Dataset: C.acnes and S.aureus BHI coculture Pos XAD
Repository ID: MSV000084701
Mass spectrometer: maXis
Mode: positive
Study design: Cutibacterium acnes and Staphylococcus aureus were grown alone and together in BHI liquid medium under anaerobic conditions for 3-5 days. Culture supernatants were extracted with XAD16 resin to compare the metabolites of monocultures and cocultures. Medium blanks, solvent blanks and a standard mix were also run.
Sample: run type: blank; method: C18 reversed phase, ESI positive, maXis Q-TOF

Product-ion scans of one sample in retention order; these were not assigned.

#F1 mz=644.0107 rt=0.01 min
- dominant: 644.0101
- minor: 112.0525; 209.1597; 337.1992; 378.8514; 602.0229; 622.0347

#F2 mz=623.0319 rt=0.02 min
- dominant: 540.0052; 623.0316
- major: 477.9895; 558.0169
- minor: 289.9438; 331.9525; 351.9590; 393.9695; 413.9779; 415.9713; 455.9867; 457.9845; 475.9926; 541.0079
- trace: 269.9376; 287.9473; 353.9556; 395.9648; 478.9873

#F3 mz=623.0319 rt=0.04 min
- dominant: 540.0066; 623.0323
- major: 477.9894; 558.0167
- minor: 289.9426; 331.9523; 351.9579; 393.9709; 413.9756; 415.9716; 455.9869; 457.9818; 475.9929; 541.0085
- trace: 290.9261; 329.9562; 353.9554; 395.9683; 478.9846; 559.0217

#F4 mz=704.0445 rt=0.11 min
- dominant: 644.0141
- minor: 602.0171; 643.9244; 645.0287; 660.0899

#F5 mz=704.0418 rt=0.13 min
- dominant: 644.0121
- minor: 582.0261; 602.0269; 645.0092; 685.9781

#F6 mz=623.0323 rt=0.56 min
- dominant: 540.0062; 623.0319
- major: 477.9885; 558.0171
- minor: 289.9429; 331.9528; 351.9591; 393.9700; 413.9760; 415.9717; 455.9874; 457.9859; 475.9937; 541.0082
- trace: 287.9483; 353.9562; 395.9659; 478.9853; 559.0154

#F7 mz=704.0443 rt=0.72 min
- dominant: 644.0142
- minor: 197.1121; 313.9857; 348.1471; 454.9362; 602.0196; 622.0222; 645.0106

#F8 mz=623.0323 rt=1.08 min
- dominant: 540.0056; 623.0317
- major: 477.9884; 558.0160
- minor: 331.9537; 351.9601; 393.9702; 413.9760; 415.9716; 455.9854; 457.9847; 475.9916; 541.0097
- trace: 289.9431; 291.9360; 353.9554; 373.9634; 395.9651; 478.9900

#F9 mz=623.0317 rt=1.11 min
- dominant: 540.0059; 623.0325
- major: 477.9884; 558.0159
- minor: 289.9437; 331.9532; 351.9602; 393.9702; 413.9765; 415.9738; 455.9873; 457.9830; 475.9917; 541.0085
- trace: 291.9373; 329.9566; 333.9511; 353.9532; 395.9690; 478.9858

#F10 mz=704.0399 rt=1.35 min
- dominant: 644.0141
- minor: 298.9344; 354.9060; 602.0210; 607.1923; 645.0226
- trace: 646.0049

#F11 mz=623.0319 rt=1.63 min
- dominant: 540.0063; 623.0322
- major: 477.9895; 558.0175
- minor: 289.9434; 331.9541; 351.9580; 393.9705; 413.9756; 415.9712; 455.9857; 457.9839; 475.9924; 541.0093
- trace: 125.9908; 291.9377; 353.9565; 395.9640; 478.9872; 559.0173

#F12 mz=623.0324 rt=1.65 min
- dominant: 540.0049; 623.0323
- major: 477.9885; 558.0176
- minor: 289.9429; 331.9529; 351.9596; 353.9558; 393.9696; 395.9641; 413.9777; 415.9720; 455.9869; 457.9842; 475.9934; 541.0100
- trace: 287.9490; 291.9386; 333.9500; 478.9866
